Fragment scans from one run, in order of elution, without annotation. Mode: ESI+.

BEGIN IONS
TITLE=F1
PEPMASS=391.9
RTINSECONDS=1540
148.9 95
166.6 33
180.6 6
260.3 39
278.6 100
END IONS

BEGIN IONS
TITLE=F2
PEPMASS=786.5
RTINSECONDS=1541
616.5 21
665.2 16
666.0 43
669.4 7
700.5 27
703.4 49
706.2 7
707.2 18
712.4 12
720.2 29
725.7 15
735.9 12
739.7 30
741.8 12
754.3 11
758.1 30
778.9 22
786.5 100
END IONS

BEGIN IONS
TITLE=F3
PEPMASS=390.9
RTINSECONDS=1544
112.4 4
148.9 100
166.6 48
180.6 6
259.7 5
260.4 12
278.7 72
END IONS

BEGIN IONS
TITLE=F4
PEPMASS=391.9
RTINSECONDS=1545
148.9 84
166.6 50
259.5 4
260.4 33
278.7 100
END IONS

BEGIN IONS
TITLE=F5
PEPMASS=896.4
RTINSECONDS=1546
435.3 2
523.6 2
654.1 4
655.0 4
766.4 9
767.2 5
784.2 37
785.2 16
896.3 100
END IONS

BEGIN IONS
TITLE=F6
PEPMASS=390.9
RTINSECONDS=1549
148.9 100
162.8 5
166.6 53
180.5 5
259.6 5
260.4 16
278.7 78
END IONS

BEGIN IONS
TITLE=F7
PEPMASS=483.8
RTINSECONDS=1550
208.3 20
210.9 15
220.1 7
296.8 42
350.4 15
396.4 18
398.9 6
414.7 26
438.0 14
454.9 34
464.6 30
466.2 12
483.4 100
END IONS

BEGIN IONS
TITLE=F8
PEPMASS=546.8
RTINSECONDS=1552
243.0 48
251.1 53
372.6 15
383.2 19
433.9 19
452.1 19
485.1 19
490.1 56
514.0 91
518.6 100
520.0 21
523.4 85
524.4 24
529.7 91
531.9 73
539.3 73
546.7 46
END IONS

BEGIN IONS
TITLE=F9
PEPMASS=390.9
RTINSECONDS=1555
148.9 100
162.8 5
166.1 7
166.7 53
180.6 6
260.1 14
260.7 6
278.7 75
END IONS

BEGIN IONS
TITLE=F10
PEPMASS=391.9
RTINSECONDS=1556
148.9 90
150.0 4
166.7 41
259.5 4
260.4 34
278.6 100
END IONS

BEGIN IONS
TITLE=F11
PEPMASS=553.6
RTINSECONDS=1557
218.5 14
256.8 25
357.4 32
371.8 29
415.5 7
439.7 15
454.0 11
473.3 5
490.1 9
490.9 24
504.6 43
537.0 50
544.5 12
551.9 15
553.4 100
END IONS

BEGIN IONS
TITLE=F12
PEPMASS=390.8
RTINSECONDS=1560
148.9 100
162.9 4
166.6 40
260.3 20
278.6 69
END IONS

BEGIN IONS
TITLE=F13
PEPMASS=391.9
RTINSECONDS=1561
112.6 8
148.9 85
166.7 49
259.3 5
260.4 26
277.7 4
278.7 100
279.7 4
END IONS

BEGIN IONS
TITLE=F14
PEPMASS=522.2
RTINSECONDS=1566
390.8 6
504.2 90
505.1 8
513.3 12
518.5 4
519.5 6
520.2 5
522.1 100
END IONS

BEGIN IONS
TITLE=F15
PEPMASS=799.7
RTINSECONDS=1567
308.2 25
497.8 7
522.3 28
536.2 30
539.1 23
553.6 20
604.6 17
652.2 9
748.2 27
755.2 22
767.4 49
770.5 15
775.8 89
785.3 20
786.6 15
788.3 8
790.7 44
800.0 100
END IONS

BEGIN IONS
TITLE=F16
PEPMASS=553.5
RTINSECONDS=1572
290.7 39
324.8 24
326.0 68
385.9 28
416.0 75
432.7 11
440.9 14
451.5 100
494.8 70
510.7 24
517.7 29
524.4 18
530.0 16
535.1 36
536.7 75
543.8 45
551.8 36
END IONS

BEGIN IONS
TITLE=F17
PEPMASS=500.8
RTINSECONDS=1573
154.7 21
214.8 25
257.4 14
258.2 19
276.4 53
354.4 28
357.8 17
363.3 20
369.5 29
376.7 14
386.4 18
388.8 17
400.9 52
426.0 31
445.9 53
483.6 97
491.9 13
501.0 100
END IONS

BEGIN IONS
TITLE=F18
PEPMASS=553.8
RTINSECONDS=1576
281.3 36
325.0 26
370.8 33
400.1 61
422.3 8
449.0 16
454.4 29
457.6 27
484.2 36
508.3 18
514.4 25
528.2 30
537.3 100
544.8 27
553.9 17
END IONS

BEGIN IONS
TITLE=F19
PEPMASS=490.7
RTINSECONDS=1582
248.8 6
266.5 32
298.3 9
367.7 5
368.4 7
377.7 17
378.7 100
390.6 6
407.9 5
408.9 6
409.6 7
410.5 25
418.3 21
433.9 6
484.8 14
END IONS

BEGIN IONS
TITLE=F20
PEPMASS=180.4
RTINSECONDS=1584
104.6 12
106.7 27
120.6 34
122.8 38
134.7 16
148.4 9
161.4 46
162.7 100
END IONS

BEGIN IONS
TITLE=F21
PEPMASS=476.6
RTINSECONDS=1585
335.6 22
336.6 22
352.0 39
352.6 29
353.6 62
362.6 31
363.8 45
365.2 30
366.2 56
367.4 57
379.2 24
380.3 44
381.4 100
394.5 70
395.5 54
425.9 46
433.2 41
459.5 31
END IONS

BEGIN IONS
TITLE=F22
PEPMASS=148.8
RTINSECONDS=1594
84.5 6
116.5 100
129.8 9
131.0 11
133.3 5
134.5 28
148.7 29
END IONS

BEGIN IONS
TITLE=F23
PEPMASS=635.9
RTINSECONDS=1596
314.0 8
522.2 18
527.9 18
562.7 11
584.9 13
590.3 6
594.8 8
597.6 10
606.1 7
608.3 11
612.7 59
617.0 17
618.1 45
621.1 5
625.3 5
636.1 100
END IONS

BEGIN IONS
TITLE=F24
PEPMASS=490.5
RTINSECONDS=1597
265.8 14
266.6 70
280.4 9
296.0 9
297.1 9
298.3 16
350.4 14
363.9 11
378.7 100
384.8 10
395.5 11
409.5 12
410.3 22
443.7 9
464.6 6
472.3 14
475.1 9
483.3 27
END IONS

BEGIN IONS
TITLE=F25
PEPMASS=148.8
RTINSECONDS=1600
116.5 100
130.2 11
134.5 56
148.6 45
END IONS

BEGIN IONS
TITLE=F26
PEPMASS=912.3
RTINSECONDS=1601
504.0 1
521.9 14
523.0 2
535.5 3
536.6 1
538.3 2
539.4 3
553.3 15
554.1 3
717.2 1
782.2 3
783.0 2
799.1 1
800.1 19
801.2 4
912.2 100
END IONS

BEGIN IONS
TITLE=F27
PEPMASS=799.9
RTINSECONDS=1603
408.0 41
484.1 27
539.4 28
540.3 41
561.7 45
566.5 92
587.7 40
603.6 54
616.5 19
619.2 100
659.7 36
688.1 8
703.9 56
716.6 54
778.7 11
781.2 15
782.4 28
800.0 71
END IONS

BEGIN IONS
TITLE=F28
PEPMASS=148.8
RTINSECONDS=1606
115.1 6
116.5 100
130.8 6
134.4 30
148.6 20
END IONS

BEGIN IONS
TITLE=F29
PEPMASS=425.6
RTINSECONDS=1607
269.5 10
314.5 19
319.6 6
361.9 32
368.8 13
378.5 16
407.5 100
411.3 17
END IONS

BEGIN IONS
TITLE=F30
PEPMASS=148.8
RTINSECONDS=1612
115.6 5
116.5 100
129.9 7
132.3 6
133.7 9
134.5 33
148.7 52
END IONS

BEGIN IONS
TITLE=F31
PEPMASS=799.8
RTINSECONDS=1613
527.9 22
621.1 57
627.8 21
641.7 11
665.4 62
685.8 6
704.7 12
707.7 16
730.2 62
744.1 65
753.9 26
756.2 10
760.8 16
776.9 100
780.7 37
784.3 57
799.9 71
END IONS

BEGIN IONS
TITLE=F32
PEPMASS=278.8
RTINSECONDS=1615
101.5 17
148.9 67
162.9 8
164.5 22
166.0 31
166.8 28
204.6 100
241.0 17
250.4 44
260.4 28
264.5 58
278.8 44
END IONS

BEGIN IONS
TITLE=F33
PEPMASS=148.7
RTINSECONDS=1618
116.5 100
129.6 5
134.5 26
148.8 38
END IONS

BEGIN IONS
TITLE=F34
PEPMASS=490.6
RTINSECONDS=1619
266.7 63
280.5 8
309.8 13
325.0 9
341.9 12
352.3 8
364.7 12
371.2 18
378.0 9
378.7 100
389.9 8
395.2 9
409.4 40
410.4 38
442.4 27
444.8 16
473.3 16
490.9 64
END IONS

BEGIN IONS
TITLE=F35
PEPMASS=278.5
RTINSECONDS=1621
148.8 56
162.8 12
164.8 6
166.5 55
198.8 22
204.6 100
232.9 16
245.7 6
250.5 5
259.5 5
278.7 31
END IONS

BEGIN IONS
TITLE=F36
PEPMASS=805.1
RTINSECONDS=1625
413.0 71
414.0 100
731.3 5
772.6 5
805.2 5
END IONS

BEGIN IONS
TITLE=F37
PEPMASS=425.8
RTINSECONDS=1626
355.1 38
363.8 8
373.5 37
403.9 37
426.0 100
END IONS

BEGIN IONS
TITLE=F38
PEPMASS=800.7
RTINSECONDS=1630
507.4 100
686.6 9
723.1 14
737.1 26
764.4 40
771.7 41
772.7 23
783.1 21
800.9 92
END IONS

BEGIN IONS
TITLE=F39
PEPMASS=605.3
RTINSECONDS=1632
362.3 4
369.5 6
409.9 6
425.5 30
482.9 5
493.0 52
493.6 6
549.1 100
595.0 22
END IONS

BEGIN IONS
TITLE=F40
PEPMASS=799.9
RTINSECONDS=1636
385.7 6
423.1 21
509.8 27
521.9 11
526.3 46
542.7 8
606.5 6
621.5 19
686.6 12
697.6 21
720.2 19
741.5 8
755.1 18
760.7 13
774.0 9
783.0 26
788.8 9
800.2 100
END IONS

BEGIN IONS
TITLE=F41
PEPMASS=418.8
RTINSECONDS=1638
246.1 8
265.6 27
296.8 13
328.6 11
355.7 22
357.0 5
361.8 12
376.6 52
386.9 47
389.1 7
410.1 27
412.3 17
418.9 100
END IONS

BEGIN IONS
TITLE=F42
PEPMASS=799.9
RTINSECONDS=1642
386.6 27
494.9 5
564.9 23
603.1 42
605.0 7
619.5 15
649.3 12
687.0 29
741.5 6
753.1 23
760.2 23
762.6 3
765.8 28
767.1 52
770.1 14
771.0 10
781.4 12
799.7 100
END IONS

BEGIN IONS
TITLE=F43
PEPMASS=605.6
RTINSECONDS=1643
369.5 7
418.5 4
425.7 15
493.1 42
549.2 100
594.9 20
605.9 4
END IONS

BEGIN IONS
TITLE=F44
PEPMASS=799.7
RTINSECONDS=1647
576.8 75
608.1 56
612.9 80
672.5 65
696.3 36
745.7 18
753.9 43
781.2 21
799.6 100
END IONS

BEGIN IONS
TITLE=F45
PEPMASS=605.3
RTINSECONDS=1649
313.9 4
359.5 4
385.2 7
425.6 25
493.0 69
549.1 100
595.0 35
596.2 5
605.2 12
END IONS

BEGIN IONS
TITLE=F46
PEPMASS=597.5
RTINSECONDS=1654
242.4 12
278.6 9
297.5 9
298.4 29
305.5 28
354.4 38
361.6 56
410.6 28
417.6 39
466.8 21
484.6 17
485.4 19
497.8 9
498.5 21
541.3 100
578.9 42
579.8 10
597.1 19
END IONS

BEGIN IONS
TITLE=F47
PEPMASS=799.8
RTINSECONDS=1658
301.7 22
499.3 45
602.8 21
605.0 49
640.1 53
657.4 58
671.2 100
672.6 29
704.2 47
736.1 27
737.9 37
754.3 96
755.4 89
780.0 8
787.2 57
798.1 14
END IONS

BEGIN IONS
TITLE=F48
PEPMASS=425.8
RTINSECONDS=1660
128.9 16
144.6 13
239.7 28
312.9 100
381.5 7
395.3 9
396.0 71
411.0 15
426.1 44
END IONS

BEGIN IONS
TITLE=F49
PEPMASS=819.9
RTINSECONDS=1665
428.9 21
460.2 17
461.5 43
478.1 16
504.9 16
563.1 22
600.9 38
624.1 59
730.7 23
740.7 23
742.9 18
758.1 20
773.1 49
802.1 40
803.0 26
805.6 19
806.2 63
819.6 100
END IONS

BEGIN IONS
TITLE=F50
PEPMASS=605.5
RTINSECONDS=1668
369.6 5
410.2 4
418.0 5
425.7 21
493.0 41
493.6 6
549.2 100
595.0 16
END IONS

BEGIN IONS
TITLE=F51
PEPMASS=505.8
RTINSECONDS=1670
298.2 20
310.2 41
316.4 56
325.4 39
369.4 19
383.5 30
392.8 32
393.9 51
417.4 55
425.4 25
449.1 100
456.8 23
460.1 29
464.9 30
474.3 70
488.1 47
490.2 77
506.2 42
END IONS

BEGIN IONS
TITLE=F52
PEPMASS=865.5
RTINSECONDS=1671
316.9 13
334.7 10
346.2 7
348.5 9
350.7 10
352.3 21
366.3 12
379.3 9
474.9 100
486.7 9
489.2 17
490.1 14
492.1 39
504.6 27
505.4 17
506.3 86
653.8 6
743.8 11
END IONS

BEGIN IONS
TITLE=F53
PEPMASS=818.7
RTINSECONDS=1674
375.3 49
427.2 32
428.2 38
441.3 53
492.5 57
498.8 60
621.3 47
622.7 66
624.9 38
627.6 39
663.0 75
674.2 30
685.3 44
763.4 53
772.1 26
787.5 64
804.2 21
818.9 100
END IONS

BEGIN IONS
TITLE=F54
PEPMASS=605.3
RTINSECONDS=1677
369.5 8
418.4 4
425.7 21
437.0 8
493.1 73
549.1 100
549.7 12
594.9 36
605.1 15
END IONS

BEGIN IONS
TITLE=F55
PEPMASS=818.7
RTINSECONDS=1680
354.7 38
427.7 57
460.6 30
462.2 100
689.8 46
763.9 45
782.2 74
800.0 12
801.2 26
END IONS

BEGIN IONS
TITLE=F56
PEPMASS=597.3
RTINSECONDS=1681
242.5 18
249.7 16
298.7 26
305.7 48
354.5 34
355.1 24
361.7 82
372.4 15
386.5 16
417.8 83
466.9 47
467.8 15
484.3 16
485.2 57
498.3 37
541.3 100
578.9 64
580.0 21
END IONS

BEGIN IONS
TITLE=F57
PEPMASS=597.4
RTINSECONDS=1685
242.7 19
249.6 15
298.4 23
305.6 49
354.5 48
361.7 70
386.3 14
417.0 12
417.8 56
466.8 20
480.4 14
484.9 22
485.5 14
498.4 25
541.3 100
578.9 31
579.9 10
595.9 13
END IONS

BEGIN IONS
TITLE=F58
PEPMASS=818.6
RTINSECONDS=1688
242.8 34
490.2 6
518.3 9
526.7 21
543.0 19
602.9 5
622.7 35
627.3 51
634.5 11
642.1 5
687.8 14
728.3 31
738.1 27
816.1 14
818.4 100
END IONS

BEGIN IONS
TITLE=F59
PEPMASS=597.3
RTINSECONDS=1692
242.6 19
249.5 27
298.5 20
305.7 78
354.2 33
354.9 14
361.5 66
410.5 26
417.5 64
418.2 18
466.8 43
480.5 25
484.8 54
485.4 14
498.3 38
541.4 100
578.9 84
579.9 15
END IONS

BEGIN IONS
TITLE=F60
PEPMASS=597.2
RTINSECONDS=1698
186.6 14
242.4 20
298.4 55
305.7 45
354.6 100
361.7 48
372.2 24
410.6 37
417.6 37
466.7 61
467.7 15
483.7 30
485.0 56
498.6 17
541.0 100
541.6 62
578.9 92
579.9 29
END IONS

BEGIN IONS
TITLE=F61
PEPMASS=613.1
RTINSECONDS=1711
193.0 47
223.5 7
342.6 10
356.4 14
361.5 60
386.6 6
417.0 10
418.0 100
462.8 12
465.2 15
478.6 7
480.4 12
484.9 32
486.2 10
498.7 51
573.6 8
574.8 86
610.9 16
END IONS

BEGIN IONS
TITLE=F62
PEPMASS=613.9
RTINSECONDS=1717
278.7 12
305.9 21
361.8 37
377.1 12
386.1 13
417.8 16
418.9 12
433.0 12
462.9 50
464.0 20
494.4 15
498.7 46
499.8 16
557.2 27
567.9 12
575.0 100
575.9 20
610.8 57
END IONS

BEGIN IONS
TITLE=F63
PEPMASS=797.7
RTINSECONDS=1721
412.6 22
511.4 97
515.9 82
668.0 17
767.0 100
END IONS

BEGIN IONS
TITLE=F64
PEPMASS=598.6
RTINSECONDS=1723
186.5 6
242.5 10
298.4 15
299.3 12
354.4 19
355.1 15
355.8 8
410.4 13
411.3 19
417.6 10
466.7 9
467.8 9
485.6 30
541.7 100
579.1 8
580.0 13
581.0 6
598.3 9
END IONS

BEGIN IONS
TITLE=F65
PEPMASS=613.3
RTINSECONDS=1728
193.3 11
257.7 11
350.6 18
361.6 27
390.8 11
417.1 51
418.1 22
436.7 14
462.4 13
494.1 12
497.3 23
498.7 66
500.3 12
500.9 12
567.2 40
575.0 100
610.9 29
612.9 13
END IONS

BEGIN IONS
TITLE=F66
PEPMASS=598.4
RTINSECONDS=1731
186.8 5
242.8 6
298.8 19
346.1 5
354.3 15
355.1 19
361.7 5
409.4 4
410.8 24
417.7 6
467.0 8
485.5 46
541.7 100
578.9 14
580.0 26
581.1 11
598.3 7
END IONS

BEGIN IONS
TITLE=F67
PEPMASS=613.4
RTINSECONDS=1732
258.1 13
305.1 65
356.5 34
361.4 83
417.7 49
452.9 10
462.7 69
463.9 12
498.9 100
501.5 32
515.4 50
526.5 33
573.3 14
574.5 36
592.2 20
593.0 11
609.0 12
610.8 38
END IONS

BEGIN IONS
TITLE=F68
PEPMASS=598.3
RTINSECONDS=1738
242.7 12
298.6 26
299.4 10
354.6 42
355.5 16
402.2 10
410.8 37
417.8 8
418.6 9
466.7 7
484.3 8
485.4 19
486.1 9
541.4 100
542.1 37
579.0 21
579.9 20
580.9 11
END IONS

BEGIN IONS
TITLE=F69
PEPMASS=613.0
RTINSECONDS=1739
202.4 13
256.6 9
258.2 10
264.4 28
305.7 13
361.1 13
368.8 10
386.3 24
390.5 24
417.2 10
432.9 13
462.9 22
496.7 12
498.6 24
548.9 9
556.5 11
575.0 100
611.0 16
END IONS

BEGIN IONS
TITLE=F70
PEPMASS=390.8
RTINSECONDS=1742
112.5 5
148.9 100
166.7 48
260.5 18
278.6 65
END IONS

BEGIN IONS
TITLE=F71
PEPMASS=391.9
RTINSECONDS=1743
112.5 5
148.9 100
166.6 43
260.3 34
278.6 92
END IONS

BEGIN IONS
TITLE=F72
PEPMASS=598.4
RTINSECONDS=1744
186.5 5
242.7 8
298.7 16
354.5 27
355.2 9
410.0 8
410.7 22
411.5 8
418.1 5
466.8 6
467.8 9
484.7 13
485.6 34
540.9 9
541.7 100
578.9 17
580.0 16
581.0 10
END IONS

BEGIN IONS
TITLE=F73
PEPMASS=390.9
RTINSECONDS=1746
148.9 100
166.1 5
166.7 58
260.4 19
278.6 79
END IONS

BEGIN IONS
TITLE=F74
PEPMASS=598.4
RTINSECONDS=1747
186.4 5
242.5 5
243.2 5
298.8 19
354.8 36
355.7 5
361.8 8
410.6 25
417.9 10
466.8 7
467.7 7
485.2 21
486.0 10
541.7 100
578.8 9
579.9 12
580.9 5
596.9 6
END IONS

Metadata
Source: Pseudomonas aeruginosa
Mass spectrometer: LCQ Advantage
Treatment: taurolithocholic acid (TLCA)
Strain: PA14
Dataset: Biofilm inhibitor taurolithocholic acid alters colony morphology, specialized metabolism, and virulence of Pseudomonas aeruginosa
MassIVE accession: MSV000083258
